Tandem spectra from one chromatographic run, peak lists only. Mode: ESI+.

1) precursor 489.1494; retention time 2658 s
strong (>30%): 105.0010 418.9660 123.0550 377.0110 411.1170 119.0830 401.0860 419.2690 433.1840 72.9440 393.2000
medium (5-30%): 328.3120 224.9730 95.0980 148.9570 403.0160 74.0891 90.9970 81.1080 177.0260 242.8990 244.9481 328.6620 202.0570 369.0821 77.1121 404.8151 120.8580 314.2180 167.0320 453.1690 400.6840 223.0551 376.6860 258.9170 390.1481

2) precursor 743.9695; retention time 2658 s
strong (>30%): 540.8961 622.8560 513.7640 498.7891
medium (5-30%): 456.8650 471.7761 88.0570 414.8540 429.9140 414.4550 401.7050 485.9090 499.1740 428.9040 538.9590 527.8970 512.7460 580.7601 497.6551 443.7591 703.8660 183.9270 541.3500 528.2780 387.0861 621.8330 402.8510 454.8080 499.9700 470.8340 704.1720 472.7080 514.5551 358.8660 379.0410 526.8250

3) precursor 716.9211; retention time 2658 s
strong (>30%): 511.9480 427.7191 385.7560 579.9380 469.9190 606.9670 484.7870 543.9370 384.7210 442.8710 592.9360 515.8510
medium (5-30%): 468.8240 565.9091 400.8220 510.9230 565.0040 426.7580 399.6940 356.8330 358.0440 522.8671 542.9500 441.7370 357.6510 537.7940 514.7680 524.8391 467.8600 382.7010 440.8651 550.8120 473.8620 496.9780 483.9880 495.8480

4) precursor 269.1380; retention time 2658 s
strong (>30%): 98.9960 100.0620 54.9180 56.9270
medium (5-30%): 158.0360 70.9490 82.9880 55.9220 228.0130 88.0800 58.0700 85.0540 137.1050 97.0960
weak (<5%): 133.0061 69.0641 168.0341 193.0881 69.9830 197.0801 252.1900 112.1280 103.1090 81.0150 58.9421 126.1360 253.0440 98.1150 199.2270 255.1820 124.8730 159.0181 242.2000 241.7900 199.9400 210.9591

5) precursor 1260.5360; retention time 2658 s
strong (>30%): 621.0340 538.8270 511.8381 619.7950
medium (5-30%): 496.9020 625.9110 483.7431 510.9070 356.8391 341.3641 571.1570 685.1180 624.0220 160.9290 468.9260 666.2761 355.7260 534.7710 497.2591 620.4440 603.8460 693.1290 749.8470 603.1750 473.7220 512.9700 170.8740 90.8670 727.2650 550.9410 645.4530 622.9740 413.0740 440.8120 668.4680 652.9360

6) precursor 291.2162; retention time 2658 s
strong (>30%): 120.9331 56.9551
medium (5-30%): 105.0350 196.8021 273.2790 197.1040 85.0450 213.1000 58.9890 81.0440 95.0570 109.0151 249.1640 255.1220 98.9800 83.0080 235.0381 189.1721 243.2421 70.9180 69.0901 203.0571 54.9371 175.1990 106.9520 151.0350 137.0920 176.9590 199.0240 179.1801 133.1691 263.2530 245.2770 89.0091 157.1050 148.9760

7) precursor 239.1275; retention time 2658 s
strong (>30%): 221.1100 91.0471 72.9790 57.0250 105.0340 88.9670
medium (5-30%): 95.0440 137.0331 197.1330 133.1140 123.0521 97.0871 80.9630 183.0020 151.1740 161.1221 107.0920 58.9140 83.0050 164.9911 178.9000 210.9601 193.0641 203.1300 149.0231 84.9641 154.9580 66.9320 55.0480 68.9271 166.9170 118.9900 93.0031 140.9710 120.9380 169.0320

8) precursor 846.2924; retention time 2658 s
strong (>30%): 239.0161 221.0260 225.1021 549.4711
medium (5-30%): 167.0360 369.3411 298.9410 666.0330 575.4780 355.0101 604.4290 384.7020 183.9851 356.7380 295.1840 387.0021 573.6410 547.4460 286.1570 299.2980 592.6050 313.0191 606.2700 357.8911 135.0730 368.8130 148.9031 576.8080 227.1171 241.1071 689.8120 667.2030 665.2570 498.9590 450.7740 725.1611

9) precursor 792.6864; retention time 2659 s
strong (>30%): 184.0020
medium (5-30%): 142.0980 315.2031 775.2910 314.2640 774.7540 651.5280 88.0390 521.4420
weak (<5%): 264.1820 96.9981 137.1510 575.5350 514.9091 124.9550 442.1690 733.7180 121.0761

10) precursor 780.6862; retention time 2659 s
strong (>30%): 184.0531 597.5950 721.5781
medium (5-30%): 146.9220 575.5190 86.1030
weak (<5%): 141.9970 509.4171 125.0180

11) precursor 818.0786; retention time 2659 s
strong (>30%): 184.0170
medium (5-30%): 552.8651 384.7000 525.8100 758.1381 584.8560 356.7150 527.3040 417.1551 356.0601 137.0300 299.1861 510.9761 468.6720 385.0480 284.8510 427.7790 549.8830 357.0380 493.7230 424.9340 184.9990 186.1551 526.8450 557.6421 467.2520 158.0530 542.2260 672.3400 622.0040 342.8540 384.3810 135.0690 528.0720 565.7000 355.0170

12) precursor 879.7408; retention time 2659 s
strong (>30%): 579.6360 580.5770 184.0650 578.8330 605.5770 606.5820
medium (5-30%): 578.4910 599.6420 577.4670 597.4710 109.1170 623.5060 603.6750 604.5660 95.0391 111.0491 671.2180 608.4551 135.1080 591.4670 122.1141 575.8201 580.1100 578.0570 623.9241 601.4901 83.0750 265.0450 575.4431 133.0571
weak (<5%): 341.2941 267.0811 581.0020 184.9930 81.0260 148.9820

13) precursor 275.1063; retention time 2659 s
strong (>30%): 105.0390 197.0650
medium (5-30%): 257.1620 123.1130 149.0700 80.9881 95.0891 121.0770 56.9200 177.1500 201.1530 215.2491 133.0021 165.0721 109.1320 107.0880 191.1071 137.1800 83.0350 161.0850 69.0670 111.0100 229.0851 147.0081 162.9320 219.1920
weak (<5%): 174.8701 205.2321 217.0121 93.0220 134.9330 67.0020 119.1260 247.0250 172.8381 100.9800

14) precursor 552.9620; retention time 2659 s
strong (>30%): 384.7610 426.8540 468.8971
medium (5-30%): 356.7360 510.9091 383.8580
weak (<5%): 222.0400 239.9980 383.4410 300.1050 223.0540 239.1050 425.8160 241.0410 467.9451

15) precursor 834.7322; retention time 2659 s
strong (>30%): 184.0361
medium (5-30%): 151.0370 651.5500 152.0500 86.0940 417.2940
weak (<5%): 775.5330 416.3020 191.0941 192.0620 125.0700 205.1151 415.2711 418.4970 552.9620 206.0661 178.1090 535.5261 146.9641 153.0190

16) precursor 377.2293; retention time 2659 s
strong (>30%): 102.1050 336.2900
medium (5-30%): 335.9530 105.0381 179.1710 335.0121 290.2371 60.0310 57.0800 185.0200 73.9851 150.0160 128.9620 100.0290 223.0490 134.9630 168.9920
weak (<5%): 178.8150 304.1210 143.0371 164.0650 335.3930 336.7870 296.9660 188.8790 70.9281 148.9940 233.1330 300.9940 348.2020 215.2390 272.2381 264.2271 237.8560 153.0680 300.1950

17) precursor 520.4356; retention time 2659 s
strong (>30%): 184.0480 104.0611 102.0591
medium (5-30%): 502.3670 300.0120 264.2430 383.2900 159.9150 85.0501 382.2960 273.7300 159.0390
weak (<5%): 381.4301 148.8350 298.9600 256.1000 391.8590 57.0360 344.7670 73.8991 296.9891 429.2131 149.1940 337.2980 359.7890 83.0891 161.1461 302.0330 416.2040 359.0031 88.9700 345.7530 168.0171 226.0951 415.8670 130.8520

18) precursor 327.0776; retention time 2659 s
strong (>30%): 239.0421 221.0750 224.9910
medium (5-30%): 98.9460 226.9770 310.1620 234.0340 72.9790 90.0571 251.9891
weak (<5%): 232.8561 250.8621 239.9780 56.9491 175.0020 154.1451 148.9151 85.0500 164.1391 71.0210 189.0721 70.0570 94.9140 206.1971 68.9050 214.0600 137.1611 222.2021 102.0940 114.9790 158.9970 152.8260 228.8420 310.9961

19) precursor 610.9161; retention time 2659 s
strong (>30%): 356.0251 355.0421
medium (5-30%): 511.0881 299.8900 73.0320 514.7941 285.0510 299.2170 462.8921 468.8280 426.9761 221.1830 91.0250 148.9551 543.0840 483.6660 540.8460 441.8500 384.7040 384.3240 378.7981 356.9761 416.0840 542.5601 238.8551 300.3080 240.0490 515.8500 469.1311 298.7000 239.2711 166.9660 286.1620 593.0460 419.7121 526.3300

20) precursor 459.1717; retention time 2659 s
strong (>30%): 383.2840 225.0380 159.0400 225.9431 238.9310 240.0170 149.0161 299.9940 221.0580 167.0750
medium (5-30%): 299.2260 222.0190 298.7880 72.9641 90.9980 123.0960 370.1411 119.0761 101.9810 281.8990 300.3160 71.0500 168.0090 150.0010 56.9560 286.0670 412.8740 425.0970 284.9250 228.1060 226.9300 173.0520 296.1411 222.9951 441.7370 382.4550

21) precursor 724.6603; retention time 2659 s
strong (>30%): 73.9870
medium (5-30%): 361.4270 102.1000 600.7941 216.0920 364.4100 574.2270 523.8391 201.9670
weak (<5%): 629.8320 97.1081 600.3840 128.9350 184.1010 476.4741 663.7650 166.1941 68.9950 284.1501 688.5131 567.3070 583.6130 633.4050 385.1631 109.0690 619.2350 158.9240 665.5540 133.0410 541.6740 525.3920 450.1691 203.1510 266.0961 478.2910 307.3440

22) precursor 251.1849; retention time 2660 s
strong (>30%): 58.9050 235.1350 234.1510 195.9930 224.0760 149.1060 57.0080
medium (5-30%): 98.9980 150.0230 96.0421 206.1150 191.9950 164.1480 210.0390 96.9670 153.9740 188.1000 68.9100 108.9480 130.8241 135.0030 206.9841 178.2051 108.0591 140.1130 109.9000 54.9451 152.9430 163.1801 89.0691 168.1291 160.2041 58.0900 122.8431 189.0891 219.9370

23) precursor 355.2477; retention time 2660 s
strong (>30%): 285.0340 72.9940 91.0731
medium (5-30%): 56.9580 249.1760 267.1910 268.9410 165.1111
weak (<5%): 277.3311 111.0790 221.2730 95.0110 71.0110 149.1010 97.1071 231.2130 337.2200 133.0730 123.0470 109.1350 85.0250 276.9861 193.0940 146.9610 136.9960 83.0851 178.9470 197.1080 151.1051 171.0181 67.0100 175.1530 303.2100 119.0430 203.1511 81.0330

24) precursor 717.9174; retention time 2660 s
strong (>30%): 512.9280 428.7660 523.7950 470.8560 386.8100 184.1080 544.8840 607.8831 485.7410 581.0100 400.7420 566.0430
medium (5-30%): 551.9291 468.8630 496.7870 552.8730 443.6930 426.8740 516.6201 525.9350 580.6981 358.8840 484.8730 385.2551 511.7750 593.8480 517.0560 469.7310 510.0610 566.6990 510.7451 356.8840 428.0120 496.0731 467.7950 402.8250

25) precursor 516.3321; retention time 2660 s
strong (>30%): 102.0461
medium (5-30%): 119.0530 355.2940 85.0160 88.1120 327.3481
weak (<5%): 127.0040 134.9471 90.0950 74.0360 456.0760 100.1361 89.0460 414.9680 355.7321 155.1430 56.9770 326.3940

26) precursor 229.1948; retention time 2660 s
strong (>30%): 69.0230 54.9230 88.1030 115.1240 114.1040 95.0511 108.0910 83.1030 57.0401 150.9030 80.9970 104.9840
medium (5-30%): 159.1131 100.9930 135.1770 131.0140 173.0850 186.9860 99.0210 96.9921 183.0621 142.1690 147.0370 107.0530 111.0430 66.9530 73.0020 211.2700 186.1780 89.0340 133.0760 79.0721 85.0501 55.9761 140.9350 143.1720

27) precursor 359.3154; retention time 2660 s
strong (>30%): 99.1080 99.9771
medium (5-30%): 56.9590 341.2260 270.1480 71.0441 85.0781 97.0910 109.0840 269.1660 83.1160 81.0960
weak (<5%): 123.1350 73.0530 94.9820 176.9970 111.1450 225.2240 215.0091 91.0970 225.8811 68.9630 226.2250 299.2630 129.1110 107.0901

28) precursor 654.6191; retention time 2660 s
strong (>30%): 369.3760 555.0000 654.6120
medium (5-30%): 512.9260 581.3580 586.8890 527.8800 470.7400 401.7840 443.7100 528.2570 123.1411 97.0100 358.8340 428.9220 485.7920 386.7630 400.8790 637.3190 544.9300 471.0980 81.0660 147.0921 386.4380 530.8730 427.7350 426.6691 636.9850 559.9321 402.4400 618.9950 135.0711 513.3390 111.1401 485.3781 137.1470

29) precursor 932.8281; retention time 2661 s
strong (>30%): 102.1190
medium (5-30%): 85.0381 631.2730 100.1081 633.6580 601.6201 603.5970 778.4330 177.1681 845.6500 577.5040 183.8900 735.0500 377.3121 493.5440 599.2421 523.6080 369.2650 306.3801 307.1880 189.2140 199.0800 458.9021 890.4760 831.8760 91.1230 824.5950 558.2291 191.0000 720.3330 453.9870 175.0080 151.0860 477.0020 524.9660 391.7521

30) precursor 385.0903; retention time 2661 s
strong (>30%): 356.7690 225.0441 239.0621
medium (5-30%): 221.0600 299.1170 149.0010 73.0240 99.0751 227.0990 90.9931 295.1450 167.0291
weak (<5%): 313.0470 281.0221 123.0851 202.1600 358.8690 229.1050

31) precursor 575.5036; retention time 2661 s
strong (>30%): 95.0250 81.0311 109.0880 71.0540 67.0021 263.1871 123.1430 85.0441 97.1070 121.0951 68.9110
medium (5-30%): 135.0641 163.0180 338.9770 237.2140 149.1880 93.0881 137.1400 106.9670 161.0610 265.3000 164.9610 133.1510 313.2471 105.0981 391.8181 469.8961 245.2960 385.7081 139.1280 319.0960 219.1830 202.1760 201.8420
weak (<5%): 113.0340 485.3811

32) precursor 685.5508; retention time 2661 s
strong (>30%): 570.6440
medium (5-30%): 360.1270 429.9240 429.0331 356.1210 358.9210 359.2530 384.2371 299.0670
weak (<5%): 167.1641 95.0610 101.9831 581.4941 227.1721 285.0141 585.4190 224.8290 90.8760 184.0600 284.2380 667.7640 97.1260 485.2411 219.1490 438.1790 369.3351 202.1140 625.3091 136.0891 131.9790 578.2250 163.0171 614.7820 272.2020 355.0591 239.1321

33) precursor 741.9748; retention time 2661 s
strong (>30%): 536.9400 619.0400 410.7990 509.8160 452.7110 494.7560
medium (5-30%): 382.7940 467.7961 495.2270 523.7580 509.3300 496.5410 466.8580 508.7961 468.8140 482.6991 425.6980 354.8801 576.9220 102.0480 493.8640 85.0810 467.3250 481.7941 397.7161 495.8121 426.7590 428.2261 699.9280 618.5070 352.1220 424.6620 453.1420 538.0500 590.9010 140.0841

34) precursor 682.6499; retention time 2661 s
strong (>30%): 384.2841 383.3940 358.9770 383.9200
medium (5-30%): 553.4860 475.9910 221.2550 177.0621 215.1840 84.9820 630.7460 161.0810 554.1160 235.0120 363.3900 554.4900 665.7241 315.3020 109.0081 427.4110 398.1140 627.2120 73.0450 313.1190 94.9351 572.4141 538.1270 382.9500 619.6170 517.9220 365.7800 220.9340 620.3200 122.9830 286.2971 212.9980

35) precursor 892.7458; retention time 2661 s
strong (>30%): 339.0230 593.4250 591.4360 577.5220 593.7651 592.6250 604.5240 619.6490 845.7010 605.5950
medium (5-30%): 95.0690 595.7770 341.0601 81.0520 618.6900 606.6310 578.2471 85.0210 846.1700 109.1490 83.0920 892.7550 354.9571 121.0460 590.6000 589.5480 594.6171 356.4310 603.5331 355.3210 97.0891 235.1251 247.2650 607.5140 254.9480 367.1200

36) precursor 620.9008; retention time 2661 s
strong (>30%): 540.9971 513.8361 498.9360 414.8421 456.6960 471.7450
medium (5-30%): 429.5000 470.6530 485.6811 457.1150 358.7690 527.8200 429.9700 472.1030 401.9940 264.2350 387.0210 443.7640 512.4890 403.0091 237.2511 551.2820 498.4431 511.7691 384.8120 580.8051 512.8361 473.0790 415.3241 516.6950 581.1891 605.3751 486.8260 474.5391 219.1580 430.5270

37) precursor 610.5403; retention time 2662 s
strong (>30%): 355.0160
medium (5-30%): 285.0331 298.9871 575.4161 313.2491 221.0860 337.2540 311.3061 73.1041 91.0450 414.8990 239.1830 148.9830 510.8751 284.7100 468.7610 167.2080 372.9000 481.2480 94.9241 345.0020 469.1070 373.4180 419.0400 371.7480 81.1080 255.1880 401.2531 426.7230 85.0611 257.0530 415.2540
weak (<5%): 467.6680 277.1370 228.9670 339.2641

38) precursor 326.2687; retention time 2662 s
strong (>30%): 241.9561 326.2650 58.9500
medium (5-30%): 71.0060 88.0590 56.9300 284.2450 183.1520 85.0160 116.9530 100.0701 151.0170 308.9910 147.0161 120.9480 182.8180 61.9640 308.0100
weak (<5%): 83.0470 88.8860 164.7991 226.1091 99.0631 69.0801 234.0281 86.0961 231.2270 221.1550 309.3510 266.3130 258.9561 186.0281 200.1700 175.1351 110.8951 252.1890

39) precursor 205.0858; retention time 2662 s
strong (>30%): 150.0040 119.0211 124.0320 132.9431 54.9530 87.0140 160.0300 87.9990 148.9860 191.0170 188.0600 122.0481 146.0370 177.8321 143.0671 84.0291
medium (5-30%): 165.0410 123.1310 69.0471 178.1550 114.9040 144.0900 162.0690 95.9850 141.8421 164.0690 147.8760 112.9660 105.1330 96.9890 125.0871 189.0350 56.0810 135.1170 145.0341 109.9240

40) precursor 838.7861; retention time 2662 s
strong (>30%): 184.0760 566.5900 552.5051
medium (5-30%): 565.5090 538.4321 185.0220 537.5440 86.0570 551.3240 449.3441 566.2560 581.1180 83.0711 580.5700 650.3320 552.0480 688.5750 605.7491 552.9050 617.8401 485.6920 780.6580 597.5380 717.3770
weak (<5%): 546.3030 551.7241 316.1501 253.1731 603.1200 643.1180 122.9240 239.1351 601.0000 125.0451 520.8920 81.0871

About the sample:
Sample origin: Homo sapiens
Mass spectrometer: Orbitrap Eclipse
Sample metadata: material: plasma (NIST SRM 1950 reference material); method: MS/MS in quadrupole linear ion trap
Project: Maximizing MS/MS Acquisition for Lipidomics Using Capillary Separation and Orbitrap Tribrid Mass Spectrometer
